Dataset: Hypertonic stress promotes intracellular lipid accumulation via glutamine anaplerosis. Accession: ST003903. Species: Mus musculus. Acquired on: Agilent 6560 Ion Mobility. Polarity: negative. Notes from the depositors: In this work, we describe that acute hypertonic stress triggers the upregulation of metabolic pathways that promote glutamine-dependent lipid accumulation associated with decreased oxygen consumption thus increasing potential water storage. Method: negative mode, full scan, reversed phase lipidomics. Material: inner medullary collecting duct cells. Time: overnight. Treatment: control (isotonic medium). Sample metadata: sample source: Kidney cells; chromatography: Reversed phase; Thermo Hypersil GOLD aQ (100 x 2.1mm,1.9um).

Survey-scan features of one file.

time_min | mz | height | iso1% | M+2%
16.96 | 795.0457 | 1.3e4 | - | -
16.96 | 311.0038 | 1.2e4 | - | -
16.96 | 1083.0696 | 9.4e3 | - | -
16.96 | 1197.0772 | 8.3e3 | - | -
16.98 | 1447.9616 | 2.0e4 | 91 | -
16.98 | 254.9876 | 1.6e4 | - | -
16.98 | 495.0185 | 1.6e4 | - | -
16.98 | 733.0416 | 1.5e4 | - | -
16.98 | 294.9917 | 1.4e4 | - | -
16.98 | 573.0278 | 1.4e4 | - | -
16.98 | 739.0427 | 1.4e4 | - | -
16.98 | 273.0086 | 1.4e4 | - | -
16.98 | 1044.9346 | 1.4e4 | - | -
16.98 | 329.0050 | 1.4e4 | - | -
16.98 | 797.0473 | 1.3e4 | - | -
16.98 | 1129.0751 | 9.2e3 | - | -
16.98 | 215.0924 | 8.9e3 | - | -
17.00 | 747.0429 | 1.5e4 | - | -
17.00 | 787.0461 | 1.3e4 | - | -
17.00 | 811.0488 | 1.3e4 | - | -
17.00 | 923.0576 | 1.2e4 | - | -
17.00 | 218.9950 | 1.2e4 | - | -
17.00 | 1007.0649 | 1.1e4 | - | -
17.01 | 629.0318 | 1.7e4 | - | -
17.01 | 809.0476 | 1.3e4 | - | -
17.01 | 207.0046 | 9.0e3 | - | -
17.03 | 369.0042 | 1.8e4 | - | -
17.03 | 299.0003 | 1.8e4 | - | -
17.03 | 771.0455 | 1.4e4 | - | -
17.03 | 917.8876 | 1.2e4 | 76 | -
17.03 | 279.0014 | 1.1e4 | - | -
17.05 | 966.7880 | 2.0e4 | 72 | -
17.05 | 965.0612 | 1.2e4 | - | -
17.06 | 242.9893 | 1.6e4 | - | -
17.06 | 737.0425 | 1.5e4 | - | -
17.06 | 425.0130 | 1.4e4 | - | -
17.06 | 218.9877 | 1.2e4 | - | -
17.06 | 212.9960 | 8.8e3 | - | -
17.06 | 859.8455 | 7.9e3 | - | -
17.08 | 663.0340 | 1.4e4 | - | -
17.10 | 565.0265 | 1.6e4 | - | -
17.10 | 877.0540 | 1.3e4 | - | -
17.11 | 942.7122 | 1.7e4 | 61 | -
17.11 | 583.0287 | 1.7e4 | - | -
17.11 | 304.9970 | 1.5e4 | - | -
17.11 | 581.0193 | 1.5e4 | - | -
17.11 | 679.0372 | 1.5e4 | - | -
17.11 | 186.9995 | 1.2e4 | - | -
17.11 | 1009.0653 | 1.1e4 | - | -
17.13 | 561.0278 | 1.6e4 | - | -
17.13 | 481.0093 | 1.5e4 | - | -
17.13 | 721.0417 | 1.4e4 | - | -
17.13 | 303.0038 | 1.3e4 | - | -
17.15 | 333.0085 | 1.8e4 | - | -
17.15 | 887.0545 | 1.2e4 | - | -
17.15 | 933.0581 | 1.2e4 | - | -
17.16 | 803.0480 | 1.5e4 | - | -
17.16 | 861.0524 | 1.3e4 | - | -
17.16 | 825.0492 | 1.3e4 | - | -
17.16 | 968.8022 | 1.3e4 | - | -
17.16 | 921.0575 | 1.2e4 | - | -
17.16 | 935.0584 | 1.2e4 | - | -
17.16 | 199.0005 | 8.1e3 | - | -
17.18 | 242.9912 | 1.6e4 | - | -
17.18 | 919.0570 | 1.2e4 | - | -
17.18 | 975.0613 | 1.2e4 | - | -
17.18 | 897.0556 | 1.2e4 | - | -
17.18 | 222.9994 | 1.1e4 | - | -
17.18 | 1037.0667 | 1.0e4 | - | -
17.20 | 1010.8146 | 2.2e4 | 71 | -
17.20 | 267.0056 | 1.2e4 | - | -
17.20 | 1400.9588 | 1.0e4 | - | -
17.20 | 1151.0751 | 8.4e3 | - | -
17.21 | 887.7213 | 1.7e4 | - | -
17.21 | 387.0148 | 1.7e4 | - | -
17.21 | 349.0060 | 1.5e4 | - | -
17.21 | 274.9989 | 1.5e4 | - | -
17.21 | 631.0259 | 1.4e4 | - | -
17.21 | 271.0030 | 1.2e4 | - | -
17.21 | 1394.9130 | 1.1e4 | - | -
17.21 | 1113.0742 | 9.5e3 | - | -
17.21 | 1139.0747 | 8.4e3 | - | -
17.21 | 1177.0788 | 8.2e3 | - | -
17.23 | 244.9857 | 2.0e4 | - | -
17.23 | 595.0262 | 1.6e4 | - | -
17.23 | 577.0274 | 1.5e4 | - | -
17.23 | 645.0289 | 1.4e4 | - | -
17.23 | 337.0069 | 1.4e4 | - | -
17.23 | 251.0029 | 1.1e4 | - | -
17.23 | 1111.0733 | 8.7e3 | - | -
17.25 | 230.9878 | 1.9e4 | - | -
17.25 | 413.0121 | 1.7e4 | - | -
17.25 | 1345.9153 | 1.6e4 | - | -
17.25 | 677.0356 | 1.5e4 | - | -
17.25 | 459.0175 | 1.4e4 | - | -
17.25 | 347.0074 | 1.4e4 | - | -
17.25 | 264.9959 | 1.3e4 | - | -
17.25 | 260.9958 | 9.3e3 | - | -
17.25 | 1179.0760 | 8.0e3 | - | -
17.26 | 901.7086 | 1.6e4 | - | -
17.26 | 657.0362 | 1.5e4 | - | -
17.26 | 266.9880 | 1.2e4 | - | -
17.26 | 273.0152 | 1.1e4 | - | -
17.26 | 888.7225 | 9.4e3 | - | -
17.28 | 894.9434 | 2.1e4 | - | -
17.28 | 505.0185 | 1.7e4 | - | -
17.28 | 873.8626 | 1.5e4 | 74 | -
17.28 | 429.0160 | 1.5e4 | - | -
17.28 | 393.0094 | 1.4e4 | - | -
17.28 | 305.0058 | 1.3e4 | - | -
17.28 | 685.0390 | 1.3e4 | - | -
17.28 | 270.9979 | 1.1e4 | - | -
17.28 | 994.9362 | 9.9e3 | - | -
17.28 | 271.0178 | 8.9e3 | - | -
17.30 | 194.9894 | 2.3e4 | - | -
17.30 | 844.9468 | 1.9e4 | - | -
17.30 | 493.0214 | 1.5e4 | - | -
17.30 | 489.0191 | 1.4e4 | - | -
17.30 | 294.9945 | 1.4e4 | - | -
17.30 | 1346.9206 | 1.3e4 | - | -
17.30 | 327.0057 | 1.2e4 | - | -
17.30 | 857.0521 | 1.2e4 | - | -
17.30 | 925.0584 | 1.2e4 | - | -
17.30 | 263.0086 | 1.1e4 | - | -
17.30 | 329.1604 | 1.0e4 | - | -
17.30 | 260.9996 | 9.6e3 | - | -
17.31 | 711.0390 | 1.5e4 | - | -
17.31 | 180.9906 | 1.4e4 | - | -
17.31 | 639.0347 | 1.4e4 | - | -
17.31 | 219.0036 | 1.1e4 | - | -
17.31 | 373.1861 | 9.6e3 | - | -
17.31 | 630.9629 | 9.2e3 | - | -
17.31 | 253.0090 | 8.2e3 | - | -
17.31 | 205.0067 | 8.1e3 | - | -
17.33 | 483.0182 | 1.9e4 | - | -
17.33 | 321.0077 | 1.7e4 | - | -
17.33 | 264.9910 | 1.3e4 | - | -
17.33 | 837.0499 | 1.3e4 | - | -
17.33 | 1187.0828 | 8.5e3 | - | -
17.35 | 611.0311 | 1.7e4 | - | -
17.35 | 661.6857 | 1.7e4 | - | -
17.35 | 767.0460 | 1.3e4 | - | -
17.36 | 1025.8223 | 1.3e4 | 71 | -
17.36 | 313.2380 | 1.0e4 | - | -
17.40 | 369.1928 | 8.4e3 | - | -
17.40 | 355.2850 | 8.0e3 | - | -
17.41 | 250.9939 | 1.0e4 | - | -
17.41 | 327.2536 | 8.4e3 | - | -
17.43 | 1449.9768 | 2.3e4 | 88 | -
17.43 | 1475.9938 | 9.8e3 | 99 | -
17.45 | 244.9862 | 1.7e4 | - | -
17.45 | 294.9979 | 1.3e4 | - | -
17.45 | 215.0924 | 1.0e4 | - | -
17.45 | 1386.9520 | 8.7e3 | - | -
17.45 | 662.6890 | 8.6e3 | - | -
17.46 | 675.6987 | 1.2e4 | - | -
17.46 | 373.1859 | 8.8e3 | - | -
17.48 | 304.9968 | 1.3e4 | - | -
17.50 | 276.9963 | 1.7e4 | - | -
17.50 | 395.0019 | 1.5e4 | - | -
17.50 | 273.0151 | 1.2e4 | - | -
17.50 | 644.9620 | 1.1e4 | - | -
17.50 | 185.0815 | 9.6e3 | - | -
17.50 | 1095.0706 | 9.5e3 | - | -
17.50 | 1161.0760 | 8.6e3 | - | -
17.51 | 794.9513 | 1.7e4 | - | -
17.51 | 757.0439 | 1.5e4 | - | -
17.51 | 745.0406 | 1.3e4 | - | -
17.51 | 315.0068 | 1.3e4 | - | -
17.51 | 1385.9474 | 9.7e3 | - | -
17.51 | 1107.0712 | 9.2e3 | - | -
17.53 | 280.9959 | 1.9e4 | - | -
17.53 | 303.0039 | 1.2e4 | - | -
17.53 | 218.9977 | 1.1e4 | - | -
17.53 | 1194.9242 | 1.1e4 | - | -
17.53 | 162.9822 | 8.4e3 | - | -
17.55 | 848.6740 | 2.4e4 | 58 | -
17.55 | 531.0139 | 1.6e4 | - | -
17.55 | 705.0394 | 1.5e4 | - | -
17.55 | 755.0432 | 1.4e4 | - | -
17.55 | 272.9962 | 1.3e4 | - | -
17.55 | 260.9967 | 9.9e3 | - | -
17.55 | 111.0451 | 8.1e3 | - | -
17.56 | 331.0004 | 2.0e4 | - | -
17.56 | 313.0057 | 1.5e4 | - | -
17.56 | 345.0014 | 1.5e4 | - | -
17.56 | 649.0337 | 1.4e4 | - | -
17.56 | 1094.9306 | 1.4e4 | - | -
17.56 | 713.0381 | 1.3e4 | - | -
17.56 | 841.0501 | 1.3e4 | - | -
17.56 | 995.0628 | 1.1e4 | - | -
17.56 | 1041.0673 | 1.0e4 | - | -
17.56 | 214.9958 | 9.6e3 | - | -
17.56 | 234.9999 | 9.3e3 | - | -
17.56 | 1185.0806 | 9.2e3 | - | -
17.56 | 1394.9121 | 8.2e3 | - | -
17.56 | 178.9945 | 7.9e3 | - | -
17.58 | 655.0354 | 1.5e4 | - | -
17.58 | 1101.0717 | 1.0e4 | - | -
17.58 | 1075.0671 | 9.7e3 | - | -
